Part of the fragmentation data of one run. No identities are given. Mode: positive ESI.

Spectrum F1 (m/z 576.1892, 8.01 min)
227.2029: 23
242.9515: 25
331.0542: 79
519.2077: 44
521.1966: 29
535.2300: 100
536.2490: 28
537.2404: 41
573.3851: 34
574.4266: 40

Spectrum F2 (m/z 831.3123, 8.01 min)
270.1523: 82
391.2110: 64
534.2689: 79
607.3447: 100
663.3997: 83
719.4642: 90
720.4645: 63
775.5329: 76
776.5386: 69
829.5748: 73

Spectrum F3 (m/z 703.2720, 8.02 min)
99.1310: 69
137.0538: 60
189.9122: 68
259.9261: 64
265.8411: 81
405.2145: 83
479.2669: 100
576.6846: 60
591.3925: 88
620.3931: 81

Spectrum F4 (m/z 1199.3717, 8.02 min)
145.0952: 57
197.0880: 49
219.1747: 74
220.1847: 65
362.2324: 50
404.9141: 53
653.9091: 52
732.4267: 100
844.4662: 50
921.5829: 52

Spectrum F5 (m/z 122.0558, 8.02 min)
106.0672: 100
107.0740: 79

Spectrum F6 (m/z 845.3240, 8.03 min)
193.0878: 65
207.1348: 78
279.0814: 65
673.4580: 59
674.4552: 87
733.4847: 82
780.3474: 58
811.1349: 69
843.5659: 79
843.6093: 100

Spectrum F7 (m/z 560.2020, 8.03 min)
162.1302: 41
190.1198: 42
191.1254: 39
218.1172: 44
236.1253: 72
306.1732: 49
448.2615: 84
500.3680: 100
501.3802: 62
558.3595: 48

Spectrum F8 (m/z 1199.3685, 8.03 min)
219.1769: 100
284.8982: 37
365.2121: 37
490.2421: 36
538.3886: 43
563.2252: 37
676.3588: 36
681.4576: 36
788.5082: 64
921.5782: 44

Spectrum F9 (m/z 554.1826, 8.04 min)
162.0833: 38
206.1192: 37
208.1415: 43
252.1241: 37
391.2809: 100
393.1937: 39
492.0064: 37
551.3506: 49
551.6228: 38
552.0430: 45

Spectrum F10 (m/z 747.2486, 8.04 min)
205.0845: 3
251.0905: 5
387.2073: 3
653.3172: 5
693.3467: 22
694.3538: 5
695.3502: 3
709.3799: 100
710.3832: 28
711.3804: 10

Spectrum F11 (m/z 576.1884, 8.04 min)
99.1171: 49
122.0984: 86
156.1412: 52
238.9458: 51
301.0165: 48
519.2013: 63
556.8372: 49
573.3905: 100
573.4144: 89
574.4338: 62

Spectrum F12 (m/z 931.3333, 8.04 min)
279.1295: 52
287.0824: 56
305.1012: 54
323.1069: 100
477.3195: 51
756.5338: 57
872.6342: 66
927.6734: 62
928.6848: 74
929.6948: 57

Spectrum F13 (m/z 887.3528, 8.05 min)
167.1109: 43
191.9832: 43
198.9534: 42
218.0716: 43
270.9897: 43
663.3929: 95
775.5276: 100
776.5269: 44
777.5443: 44
885.6412: 45

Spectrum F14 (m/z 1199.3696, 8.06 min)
219.1729: 100
220.1727: 63
265.9513: 46
335.2026: 42
532.3658: 44
537.4086: 64
538.3571: 43
564.2320: 57
685.4512: 51
921.5753: 88

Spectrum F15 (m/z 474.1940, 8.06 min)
116.0539: 95
171.0658: 43
172.1169: 100
173.1110: 27
200.8612: 25
250.1055: 36
305.1729: 24
362.2252: 69
365.1926: 37
459.1973: 27

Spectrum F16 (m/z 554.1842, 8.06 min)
207.1233: 43
254.1855: 43
279.1549: 40
391.2811: 94
442.2751: 44
456.3485: 43
531.1038: 44
544.5629: 50
551.6248: 100
552.1799: 43

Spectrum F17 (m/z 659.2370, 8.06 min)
139.1236: 58
205.1308: 49
269.1488: 44
306.1277: 52
353.2083: 43
417.2658: 64
466.3474: 45
547.3379: 100
577.4512: 68
599.4301: 83

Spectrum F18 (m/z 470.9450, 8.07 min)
104.9568: 19
116.0523: 67
154.9274: 22
172.1147: 100
173.1136: 26
210.1158: 23
305.1365: 20
361.2010: 27
362.2245: 18
362.6642: 18

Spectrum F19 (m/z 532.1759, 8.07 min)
123.1186: 71
184.8963: 65
254.2046: 83
299.2579: 63
382.8632: 95
495.2917: 60
524.2004: 85
529.3073: 76
529.3815: 79
530.3986: 100

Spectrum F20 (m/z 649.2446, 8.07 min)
149.0558: 41
213.0714: 54
291.1217: 33
347.1640: 34
367.1505: 33
423.2063: 36
441.2892: 49
535.3209: 35
537.3404: 35
647.4447: 100

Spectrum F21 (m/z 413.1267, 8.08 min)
129.0723: 20
149.0246: 19
153.9753: 24
165.8477: 18
171.0029: 33
189.0152: 100
266.9979: 19
301.1393: 46
317.1603: 21
371.1625: 19

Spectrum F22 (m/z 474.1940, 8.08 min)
172.1161: 72
173.0332: 32
204.2606: 34
234.0398: 38
249.0651: 77
305.1314: 57
360.2048: 38
361.1875: 100
362.2230: 81
365.2000: 37

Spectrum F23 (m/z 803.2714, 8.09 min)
171.0065: 2
189.0155: 4
301.1399: 17
302.1440: 2
413.2655: 100
414.2689: 24
415.2713: 4

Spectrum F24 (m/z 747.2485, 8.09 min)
205.0855: 3
251.0923: 6
487.1848: 3
653.3226: 4
693.3495: 19
694.3463: 7
695.3345: 4
709.3788: 100
710.3824: 31
711.3740: 15

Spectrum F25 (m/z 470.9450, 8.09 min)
116.0513: 85
128.1378: 26
172.1147: 85
229.0339: 26
249.0667: 58
286.0403: 36
305.1254: 100
361.1931: 57
362.2188: 42
464.1544: 26

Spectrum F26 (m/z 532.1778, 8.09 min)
140.1398: 12
155.0936: 12
217.2350: 12
225.2723: 15
266.1336: 13
320.1415: 12
465.2743: 14
495.3010: 100
529.3574: 14
529.4083: 20

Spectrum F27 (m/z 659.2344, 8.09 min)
219.1341: 67
223.1438: 100
228.1381: 46
246.1478: 72
274.1447: 89
426.2649: 47
486.2780: 46
487.2914: 42
546.3076: 44
657.4187: 48

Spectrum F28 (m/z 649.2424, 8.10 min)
173.0799: 42
213.0733: 100
226.9543: 35
291.1178: 50
413.2659: 38
423.1879: 33
441.2810: 37
545.3676: 32
589.4352: 55
647.4511: 64

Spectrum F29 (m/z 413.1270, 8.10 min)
97.9084: 22
139.0724: 21
171.0069: 26
187.0602: 25
189.0159: 60
208.0416: 26
222.1411: 22
301.1414: 100
302.1463: 28
385.2554: 25

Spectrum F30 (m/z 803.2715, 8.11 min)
171.0052: 2
189.0163: 2
301.1417: 13
302.1431: 3
413.2670: 100
414.2705: 26
415.2726: 3

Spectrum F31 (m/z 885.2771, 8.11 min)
189.0143: 7
301.1392: 5
413.2641: 27
414.2699: 15
473.1042: 5
495.2978: 100
496.1531: 5
496.3000: 36
551.2792: 6
663.4041: 6

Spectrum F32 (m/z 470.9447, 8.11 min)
116.0513: 97
172.0800: 19
172.1158: 100
176.1136: 15
249.0687: 26
301.1417: 16
305.1297: 26
345.2143: 18
361.1917: 35
469.3383: 23

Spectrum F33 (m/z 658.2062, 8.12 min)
246.1509: 100
274.1439: 67
292.1524: 70
310.1680: 36
374.1511: 34
426.2592: 95
486.2863: 52
546.3019: 49
598.4032: 57
599.4178: 52

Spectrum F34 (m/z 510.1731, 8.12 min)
122.0943: 68
124.0904: 100
132.9864: 66
316.8065: 64
358.1431: 81
371.1477: 90
372.1722: 88
406.7838: 100
413.2480: 93
507.3273: 59

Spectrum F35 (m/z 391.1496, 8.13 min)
121.0264: 13
148.9441: 6
149.0224: 100
150.0236: 13
157.0452: 7
193.0822: 6
213.1501: 8
279.1643: 6
280.1610: 6
389.1936: 6

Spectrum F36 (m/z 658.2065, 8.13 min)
228.1381: 56
246.1464: 76
256.1263: 51
274.1403: 45
292.1517: 100
293.1573: 46
426.2603: 57
546.3079: 39
598.4050: 55
599.4179: 45

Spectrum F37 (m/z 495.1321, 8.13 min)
98.0874: 50
108.0769: 49
162.9053: 55
184.8882: 51
226.9479: 49
250.9781: 48
254.8777: 65
267.1211: 53
492.5714: 51
493.3126: 100

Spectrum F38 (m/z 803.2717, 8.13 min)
112.8459: 9
301.1425: 21
384.7112: 8
413.2654: 100
413.3436: 8
414.2668: 21
415.2700: 8
678.4938: 7
801.5061: 13
801.5715: 10

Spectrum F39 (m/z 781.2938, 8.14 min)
107.0480: 10
301.1385: 14
391.2822: 84
392.2839: 14
413.2649: 100
414.2639: 22
415.2732: 15
552.4355: 11
777.5498: 11
778.5641: 14

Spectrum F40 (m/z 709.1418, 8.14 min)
123.0391: 52
337.2682: 43
342.7178: 44
391.2856: 43
418.2217: 46
537.3922: 45
547.3251: 42
705.4750: 46
706.4942: 42
707.4727: 100

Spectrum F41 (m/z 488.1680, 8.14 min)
112.9284: 46
129.9917: 35
167.0748: 38
219.1095: 38
231.1165: 35
249.0647: 42
391.2827: 50
392.2744: 38
467.2331: 46
485.3421: 100

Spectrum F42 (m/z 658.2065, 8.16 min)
200.1398: 55
228.1379: 50
246.1497: 75
256.1315: 51
292.1527: 50
310.1693: 66
426.2512: 64
486.2851: 72
538.3878: 50
598.4038: 100

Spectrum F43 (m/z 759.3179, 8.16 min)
167.0284: 11
223.0281: 11
315.3510: 12
323.1602: 11
382.2207: 11
391.2784: 100
392.2789: 24
446.8700: 11
703.0203: 11
757.5107: 39

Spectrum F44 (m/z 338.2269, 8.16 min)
96.0929: 70
101.0764: 74
116.1060: 81
125.1030: 82
153.1241: 67
167.1339: 77
197.0013: 84
255.0683: 100
310.1629: 79
322.1342: 84

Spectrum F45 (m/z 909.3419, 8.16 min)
239.1087: 56
259.0859: 52
305.0995: 100
433.2346: 50
437.2581: 65
537.3928: 52
572.3840: 61
730.5247: 57
737.5075: 49
845.6071: 50

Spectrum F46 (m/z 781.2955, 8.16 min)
150.9816: 39
233.0995: 44
391.2833: 100
392.2810: 47
413.0684: 49
413.2605: 58
415.2815: 37
499.1927: 37
571.4673: 39
779.7021: 46

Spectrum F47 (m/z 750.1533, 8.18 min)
653.3112: 6
693.3455: 16
694.3501: 9
695.3438: 10
709.3782: 100
710.3814: 42
711.3795: 46
712.3807: 18
747.4969: 7
748.5052: 8

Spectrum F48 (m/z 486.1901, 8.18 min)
123.0833: 9
129.9826: 10
184.8800: 9
263.1091: 10
286.7216: 9
287.0082: 10
329.9107: 14
332.8490: 9
374.2268: 100
375.2365: 32

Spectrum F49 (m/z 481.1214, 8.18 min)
95.0889: 54
148.1065: 76
166.0883: 52
176.1155: 71
204.0953: 71
212.1285: 57
222.1105: 100
241.1261: 58
269.8604: 58
272.2951: 65

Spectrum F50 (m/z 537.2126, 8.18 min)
107.9693: 96
129.9878: 87
174.0325: 83
193.0656: 83
220.0863: 83
279.0793: 85
284.3003: 94
361.2290: 79
534.3467: 94
535.3639: 100

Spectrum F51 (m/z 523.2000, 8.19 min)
134.9948: 16
184.8895: 16
270.3174: 26
331.8548: 16
369.2070: 45
372.1593: 23
383.0577: 15
481.2821: 100
482.2801: 23
520.8199: 18

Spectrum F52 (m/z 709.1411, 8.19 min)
158.9665: 60
251.1389: 60
272.8372: 56
352.1366: 56
371.1439: 71
381.2835: 56
438.3033: 76
535.3133: 73
706.1690: 62
707.5027: 100

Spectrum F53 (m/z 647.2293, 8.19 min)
121.0142: 90
138.0107: 75
165.0563: 86
213.0648: 81
213.9322: 74
391.2866: 84
587.4029: 82
588.4196: 90
643.4210: 100
645.4753: 99

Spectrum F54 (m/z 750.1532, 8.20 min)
251.0892: 5
653.3119: 5
693.3447: 21
694.3427: 11
695.3465: 11
696.3461: 8
709.3765: 100
710.3796: 43
711.3765: 49
712.3753: 15

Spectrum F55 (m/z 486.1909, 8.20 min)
107.9629: 12
162.0602: 15
262.1017: 20
263.0986: 12
297.9779: 12
314.2346: 12
320.3607: 13
374.2277: 100
375.2311: 39
486.1892: 12

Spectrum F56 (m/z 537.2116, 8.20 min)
204.0864: 96
252.8731: 100
263.9746: 90
310.3061: 90
320.1364: 87
329.0973: 94
431.2065: 85
495.2922: 87
496.3101: 90
535.2986: 90

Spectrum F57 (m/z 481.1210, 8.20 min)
148.1093: 100
167.1054: 38
176.1258: 40
181.0275: 42
205.0970: 41
207.0942: 37
257.9879: 40
446.7894: 39
478.3322: 39
479.3601: 54

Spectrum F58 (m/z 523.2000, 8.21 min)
158.9637: 64
252.8762: 38
275.0142: 38
283.2652: 55
301.1367: 37
355.1677: 52
357.1321: 39
369.2128: 100
481.2796: 81
482.2972: 61

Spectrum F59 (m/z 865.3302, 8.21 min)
184.8960: 67
187.0790: 62
342.1316: 62
385.9881: 64
473.9850: 63
535.7869: 62
702.4547: 61
733.0971: 64
861.5598: 64
862.5986: 100

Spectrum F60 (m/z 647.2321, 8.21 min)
153.0040: 56
193.0625: 66
226.9564: 58
256.1212: 57
267.1498: 63
423.1910: 100
437.2449: 61
448.6845: 57
588.4042: 100
620.9074: 63

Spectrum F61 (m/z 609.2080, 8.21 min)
217.0788: 56
243.1228: 53
259.1496: 54
266.9872: 59
270.9825: 51
283.2611: 100
312.3323: 52
317.1414: 52
411.1567: 64
538.3883: 79

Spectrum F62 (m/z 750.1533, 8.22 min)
653.3099: 6
693.3480: 20
694.3517: 7
695.3461: 13
696.3486: 6
709.3781: 100
710.3826: 49
711.3784: 64
712.3799: 20
747.5009: 7

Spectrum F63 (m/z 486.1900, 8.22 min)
129.9917: 38
183.1064: 39
262.1082: 66
263.1060: 45
265.0790: 40
374.2296: 100
375.2178: 67
400.3255: 39
418.2910: 52
439.1958: 38

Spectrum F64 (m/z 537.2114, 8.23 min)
129.9861: 100
130.1643: 87
175.0818: 82
216.1009: 87
265.9676: 82
282.3073: 77
329.0800: 75
329.2388: 78
363.7985: 72
532.2787: 85

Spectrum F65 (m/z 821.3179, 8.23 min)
123.0988: 85
135.0041: 85
191.0797: 80
218.9218: 77
252.8673: 77
284.2535: 73
304.9901: 100
371.2271: 78
391.2901: 87
582.2373: 82

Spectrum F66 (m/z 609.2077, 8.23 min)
268.9948: 47
310.3033: 47
311.2928: 55
361.0893: 55
385.1682: 47
441.2267: 52
525.6552: 58
539.3987: 68
565.3229: 100
577.3586: 47

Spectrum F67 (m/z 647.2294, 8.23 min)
106.9522: 56
165.0513: 72
210.0812: 58
235.1318: 85
311.1031: 56
363.1859: 83
474.2822: 55
475.3080: 59
587.3977: 82
588.4235: 100

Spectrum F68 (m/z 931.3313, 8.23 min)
259.1032: 63
260.1050: 45
287.0950: 44
305.0938: 55
306.1054: 35
323.1104: 100
362.1680: 35
756.5227: 32
868.6584: 47
928.6899: 73

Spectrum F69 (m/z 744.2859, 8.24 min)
177.0882: 29
205.0853: 45
223.0943: 28
233.0793: 53
251.0900: 100
269.1014: 97
308.1468: 36
687.4771: 32
688.4787: 29
742.5248: 62

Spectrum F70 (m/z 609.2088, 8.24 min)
149.0879: 58
180.1189: 62
184.8863: 89
242.9532: 100
282.2832: 84
314.3560: 67
396.0810: 69
501.5399: 71
606.3905: 58
606.4273: 59

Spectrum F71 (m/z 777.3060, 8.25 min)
129.9898: 32
247.0654: 33
366.0768: 31
418.0211: 31
552.3093: 43
621.7634: 31
664.4036: 36
669.3453: 32
774.5422: 41
775.5303: 100

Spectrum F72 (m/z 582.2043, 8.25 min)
138.0976: 30
184.8876: 55
226.9492: 100
229.1395: 30
243.9314: 33
256.2465: 27
270.1718: 30
369.2901: 30
412.2569: 28
505.2645: 34

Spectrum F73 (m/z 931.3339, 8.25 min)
231.1030: 53
259.1028: 72
305.0998: 62
323.1102: 91
756.5417: 58
759.4895: 100
868.6630: 88
928.6155: 87
928.6877: 72
929.6948: 73

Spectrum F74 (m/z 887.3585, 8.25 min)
218.0867: 33
385.2121: 32
533.2612: 39
551.2666: 42
663.4075: 57
664.4252: 37
775.2037: 34
775.5237: 100
832.5192: 39
884.5942: 39

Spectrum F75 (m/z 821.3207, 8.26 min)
158.9645: 72
236.9814: 71
237.9996: 71
270.1457: 67
279.0912: 85
374.1750: 68
407.2572: 72
750.5182: 83
817.5526: 100
819.6291: 99

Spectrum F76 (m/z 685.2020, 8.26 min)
153.0704: 66
153.8643: 70
155.1062: 70
175.9576: 81
225.0485: 66
242.9452: 70
254.2084: 70
297.2719: 100
643.4380: 90
683.4448: 70

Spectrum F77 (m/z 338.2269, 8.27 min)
97.0993: 51
97.1163: 71
100.0741: 100
125.0945: 63
135.1194: 55
149.1317: 72
236.1090: 51
247.2376: 52
321.3034: 92
325.1643: 51

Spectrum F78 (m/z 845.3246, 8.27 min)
187.0783: 53
207.1035: 56
235.0972: 61
279.0872: 75
280.0993: 48
561.3445: 64
621.3705: 51
733.4905: 53
785.5781: 56
786.5972: 100

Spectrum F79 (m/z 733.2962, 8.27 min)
175.9550: 70
184.8941: 67
208.1247: 70
226.9506: 83
234.1467: 74
336.9330: 88
389.2383: 73
548.3096: 70
730.4872: 100
730.5037: 70

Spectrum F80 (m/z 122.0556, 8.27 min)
103.9583: 18
106.0652: 71
107.0744: 100
120.0859: 24

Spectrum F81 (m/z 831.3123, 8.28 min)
110.9053: 46
193.0856: 62
391.2704: 61
589.3317: 72
607.3426: 100
661.4017: 59
663.4150: 58
719.4764: 65
770.5532: 59
775.5291: 72

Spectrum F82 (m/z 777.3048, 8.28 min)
214.9590: 30
222.0846: 31
243.9519: 36
392.2283: 33
409.1876: 32
439.1427: 32
460.2356: 31
700.6025: 36
765.7461: 38
775.5347: 100

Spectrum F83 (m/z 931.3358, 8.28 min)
259.0957: 57
305.1031: 79
323.1116: 99
759.4856: 61
816.5488: 83
869.5913: 60
872.6317: 63
928.6136: 100
929.6537: 73
929.6753: 76

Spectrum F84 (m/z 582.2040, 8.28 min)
183.1042: 77
184.8833: 77
219.1108: 100
244.0807: 75
270.9219: 88
309.2742: 81
451.2705: 93
518.1452: 93
563.3575: 74
580.0222: 77

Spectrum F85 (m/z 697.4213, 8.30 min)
311.2959: 17
360.3231: 100
361.3242: 41
388.2172: 7
637.2620: 7
637.2896: 7
653.3098: 19
654.3124: 9
655.3130: 22
656.3313: 12

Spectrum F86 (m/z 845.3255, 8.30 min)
207.0987: 98
235.0958: 100
251.0839: 55
261.0737: 56
279.0844: 59
449.2189: 51
733.4738: 51
785.5794: 99
787.6011: 53
843.6254: 64

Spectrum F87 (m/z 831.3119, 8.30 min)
197.9692: 38
222.1559: 48
259.0990: 46
265.0694: 41
267.0822: 49
295.1142: 39
391.2849: 48
478.2072: 45
607.3345: 64
719.4673: 100

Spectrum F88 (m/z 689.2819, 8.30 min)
161.1851: 38
345.2466: 36
348.1706: 43
468.5206: 36
619.4617: 36
653.3134: 70
686.4401: 100
686.4973: 45
686.9240: 49
687.4600: 37

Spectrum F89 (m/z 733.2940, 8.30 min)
226.9505: 100
284.8243: 71
297.0929: 72
350.2534: 74
363.0815: 66
465.8492: 84
541.3724: 66
637.3425: 85
662.4722: 87
729.4660: 78

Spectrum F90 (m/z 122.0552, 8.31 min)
106.0633: 75
107.0727: 100
120.0791: 21

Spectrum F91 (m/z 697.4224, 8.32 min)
309.2764: 8
311.2959: 17
360.3206: 100
361.3247: 19
637.2880: 10
638.2585: 9
653.3101: 22
654.3120: 16
655.3229: 24
656.3218: 23

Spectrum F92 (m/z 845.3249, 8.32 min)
207.0998: 62
279.0813: 89
449.2162: 46
561.3460: 51
562.3434: 50
673.4663: 100
734.4863: 44
785.5891: 88
842.6438: 63
843.6563: 50

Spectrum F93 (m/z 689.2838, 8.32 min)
185.8933: 54
295.9853: 60
373.0964: 59
557.2965: 56
562.3635: 68
653.3223: 80
664.7576: 54
685.4347: 54
686.4415: 100
687.4339: 62

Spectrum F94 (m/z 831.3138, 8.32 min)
237.0938: 77
283.0732: 70
391.2812: 69
663.4277: 80
719.4545: 89
720.4607: 100
771.5367: 63
828.5443: 75
828.6309: 63
829.5890: 68

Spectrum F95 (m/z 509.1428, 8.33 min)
119.0582: 62
129.0696: 62
240.9184: 59
319.7948: 51
371.1559: 68
406.0640: 60
409.9713: 55
441.3918: 58
506.3237: 100
507.3377: 78

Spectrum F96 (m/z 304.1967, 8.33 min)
143.0214: 24
179.8379: 25
196.1097: 15
212.2357: 100
213.2335: 23
252.2106: 2
256.1245: 24
259.1273: 19
260.1407: 12
302.1603: 16

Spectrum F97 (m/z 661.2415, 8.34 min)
151.0778: 75
179.0634: 67
223.1443: 98
225.0733: 88
377.1909: 70
382.2823: 73
437.2079: 88
438.2055: 99
599.4363: 100
659.4573: 77

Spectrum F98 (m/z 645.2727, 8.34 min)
107.9651: 61
153.0042: 100
154.9916: 71
174.9368: 63
291.1193: 80
309.8998: 65
463.2960: 64
587.4314: 70
642.4196: 87
643.4330: 75

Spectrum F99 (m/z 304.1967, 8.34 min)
108.0851: 19
131.1423: 23
132.0739: 31
141.8493: 3
181.9339: 33
212.2336: 100
234.1854: 25
288.1555: 17
302.1635: 24
302.2535: 28

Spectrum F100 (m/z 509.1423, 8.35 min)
144.8625: 66
145.0206: 71
225.0776: 58
240.1437: 59
242.1805: 71
285.1834: 55
342.2203: 53
357.1362: 55
374.1737: 74
507.3269: 100

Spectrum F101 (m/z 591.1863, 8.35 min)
165.0485: 52
184.8947: 69
212.0559: 54
320.8687: 56
353.0894: 48
423.2222: 50
479.2570: 84
480.2631: 100
488.2911: 53
589.4084: 80

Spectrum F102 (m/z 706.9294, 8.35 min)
158.9580: 57
161.0105: 56
217.1083: 53
343.0344: 58
415.1337: 54
439.1993: 54
691.4581: 66
703.4961: 76
704.5188: 100
705.4257: 72

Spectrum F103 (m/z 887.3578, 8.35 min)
142.0852: 46
225.0477: 45
226.9408: 49
474.1067: 76
552.2806: 42
645.4020: 49
664.4278: 52
670.7752: 49
775.5273: 100
776.5486: 72

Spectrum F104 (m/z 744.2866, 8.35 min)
216.1398: 15
233.0778: 13
251.0905: 100
252.0985: 25
269.1031: 15
400.2352: 14
461.2701: 15
523.3244: 14
633.4119: 15
684.5078: 31

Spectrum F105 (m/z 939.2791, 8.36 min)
217.1121: 31
219.1741: 100
301.1821: 55
421.2565: 30
528.3104: 33
564.2402: 32
631.3934: 41
661.4047: 78
662.4180: 54
937.6459: 40

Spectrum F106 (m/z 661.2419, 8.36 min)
184.8895: 19
197.0771: 21
207.0600: 29
225.0747: 74
377.1909: 28
437.2111: 41
438.2192: 42
549.3367: 100
550.3503: 50
659.4656: 22

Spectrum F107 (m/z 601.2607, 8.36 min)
123.9417: 58
173.0993: 55
190.1154: 61
225.1318: 55
437.2592: 55
493.2525: 61
598.4024: 100
598.8782: 75
599.3969: 56
599.4601: 79

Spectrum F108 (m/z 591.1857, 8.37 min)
139.0740: 30
149.0597: 38
157.0853: 34
185.0860: 32
419.2426: 31
479.2525: 100
481.2702: 50
588.5696: 32
589.4178: 66
589.4301: 53

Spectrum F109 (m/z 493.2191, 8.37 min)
103.0490: 23
175.9415: 21
175.9653: 26
267.3329: 26
269.1322: 26
286.8906: 26
322.2740: 21
381.2608: 100
419.9987: 27
490.4408: 23

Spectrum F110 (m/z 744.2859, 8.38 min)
205.0845: 29
234.1479: 33
251.0915: 100
252.0963: 36
308.1500: 47
348.1364: 31
572.3838: 41
575.4097: 31
684.5042: 47
742.5430: 45

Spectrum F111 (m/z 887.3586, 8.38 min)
158.0496: 36
243.9430: 50
349.2560: 35
406.8511: 37
626.6456: 34
646.3788: 34
663.4212: 61
664.4157: 41
775.5424: 100
776.5498: 77

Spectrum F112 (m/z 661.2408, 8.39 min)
151.0752: 19
179.0688: 35
225.0759: 34
307.0841: 16
437.2213: 39
489.3160: 25
549.3369: 100
550.3409: 19
551.3469: 18
658.5009: 14

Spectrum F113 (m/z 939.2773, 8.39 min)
122.0974: 57
136.1142: 61
214.9703: 54
217.1080: 84
219.1723: 83
396.9005: 64
539.6376: 62
639.4266: 100
937.6288: 70
937.6653: 75

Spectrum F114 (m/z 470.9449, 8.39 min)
95.9839: 17
116.0512: 71
172.1137: 100
173.1139: 48
184.8871: 20
286.0426: 28
288.0398: 22
414.3726: 18
468.3572: 19
469.3891: 42

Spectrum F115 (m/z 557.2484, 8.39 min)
194.2014: 71
197.9749: 72
247.9512: 69
279.2361: 69
288.9270: 69
385.1608: 72
444.2576: 69
554.3366: 77
554.8591: 78
555.4951: 100

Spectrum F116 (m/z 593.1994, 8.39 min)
139.0739: 36
197.1245: 29
213.0805: 60
310.2992: 39
367.1331: 31
421.2535: 39
479.2599: 34
531.3750: 27
533.3863: 30
591.3782: 100

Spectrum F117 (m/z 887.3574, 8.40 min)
243.9402: 34
413.2673: 24
533.2675: 37
534.2720: 22
546.2972: 22
663.4013: 43
701.4233: 31
775.5278: 100
776.5323: 57
885.6016: 23

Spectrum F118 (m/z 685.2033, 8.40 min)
129.9851: 65
173.1176: 72
174.1247: 69
193.0963: 63
222.0753: 80
311.2910: 100
351.1704: 68
648.8453: 65
682.2221: 70
683.4265: 83

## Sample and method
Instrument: maXis
Sample: run type: standard; material: natural product library compound MLS001140583; method: Bruker maXis qTOF, positive ESI, C18 reversed phase LC-MS/MS
Title: NIH Natural Products Library
